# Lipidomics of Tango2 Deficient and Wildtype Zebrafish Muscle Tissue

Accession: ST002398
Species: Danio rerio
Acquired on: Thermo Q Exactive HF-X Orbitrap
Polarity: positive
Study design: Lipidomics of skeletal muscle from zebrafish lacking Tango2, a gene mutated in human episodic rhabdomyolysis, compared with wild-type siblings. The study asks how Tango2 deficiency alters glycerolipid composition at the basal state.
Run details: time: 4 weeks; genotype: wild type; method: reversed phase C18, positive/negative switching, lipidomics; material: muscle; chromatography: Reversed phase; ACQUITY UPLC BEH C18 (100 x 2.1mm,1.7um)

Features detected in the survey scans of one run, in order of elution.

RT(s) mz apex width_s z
908 978.849 8.9e7 13 1
908 938.817 8.2e7 29 -
908 617.551 5.9e7 11 1
909 914.818 5.2e8 11 1
909 940.834 1.1e8 11 1
909 615.535 8.6e7 12 1
912 907.772 1.3e8 16 1
913 902.818 3.4e9 12 1
913 603.535 2.8e9 11 1
913 881.757 1.7e8 13 1
915 876.802 5.5e9 9 1
915 859.775 6.2e7 9 -
916 577.519 3.0e9 9 1
916 885.791 6.8e7 17 -
918 850.786 2.8e9 9 1
918 551.504 1.2e9 8 1
918 605.548 4.5e8 13 -
918 855.742 1.0e8 9 1
919 824.771 5.6e8 7 1
922 928.833 8.5e8 8 1
922 954.849 3.5e8 12 1
922 629.551 1.2e8 16 1
923 864.802 1.7e9 11 1
923 591.535 7.9e8 13 1
923 565.519 6.1e8 12 1
923 633.582 1.1e8 8 1
923 563.504 1.1e8 15 1
923 869.758 9.9e7 13 1
923 573.488 7.8e7 19 -
923 719.634 6.5e7 8 1
923 979.852 6.1e7 8 -
924 838.787 4.3e8 11 1
924 607.566 1.2e8 7 1
927 890.818 1.4e9 13 1
927 589.519 1.1e8 12 1
927 895.773 9.6e7 15 1
928 956.838 1.3e8 5 -
928 980.864 1.2e8 16 1
930 916.834 4.5e8 13 1
931 617.551 1.5e8 13 1
932 968.865 7.0e7 13 1
934 942.849 2.7e8 9 1
934 369.352 2.1e8 7 1
938 904.834 2.9e9 9 1
938 930.849 6.6e8 17 1
938 631.566 3.6e8 8 1
938 909.789 1.9e8 8 1
939 605.550 1.6e9 9 1
942 878.818 2.5e9 9 1
942 579.535 1.1e9 8 1
942 883.773 1.6e8 9 1
942 633.581 1.2e8 9 1
943 852.802 8.9e8 7 1
943 982.880 2.0e8 15 1
946 956.865 7.0e8 9 1
947 892.834 5.5e8 12 1
947 657.582 1.3e8 9 1
947 661.613 9.5e7 8 1
947 1006.881 6.2e7 8 1
948 866.818 3.1e8 11 1
948 593.551 1.9e8 13 1
948 591.535 1.5e8 13 1
948 635.598 7.7e7 8 1
950 565.520 1.2e8 11 1
951 918.849 3.1e8 15 1
952 619.566 1.2e8 13 1
954 944.865 2.4e8 11 1
958 970.881 1.1e8 15 1
963 932.865 6.5e8 12 1
963 659.598 1.5e8 12 1
963 937.820 6.1e7 12 1
964 633.582 2.7e8 9 1
966 906.849 9.3e8 7 1
966 958.881 4.0e8 16 1
966 605.551 3.2e8 8 1
966 911.804 9.0e7 8 1
966 661.613 8.7e7 9 1
967 607.566 2.8e8 8 1
968 880.833 3.6e8 8 1
968 579.535 1.9e8 8 1
968 635.596 6.7e7 9 1
970 1191.122 1.1e8 9 1
971 984.896 2.0e8 16 1
971 889.823 7.6e7 11 1
978 946.881 1.8e8 12 1
978 647.598 8.6e7 9 1
979 920.866 2.1e8 12 1
980 972.897 7.5e7 15 1
980 621.583 6.9e7 9 1
982 894.850 9.1e7 15 1
989 687.629 6.0e7 12 1
990 960.897 3.5e8 11 1
990 986.912 1.1e8 15 1
993 661.614 1.8e8 9 1
994 934.881 3.9e8 9 1
995 908.865 1.4e8 7 1
995 635.598 1.2e8 8 1
1009 948.897 8.1e7 15 1
1021 988.928 6.6e7 14 1
1024 962.913 1.0e8 9 1
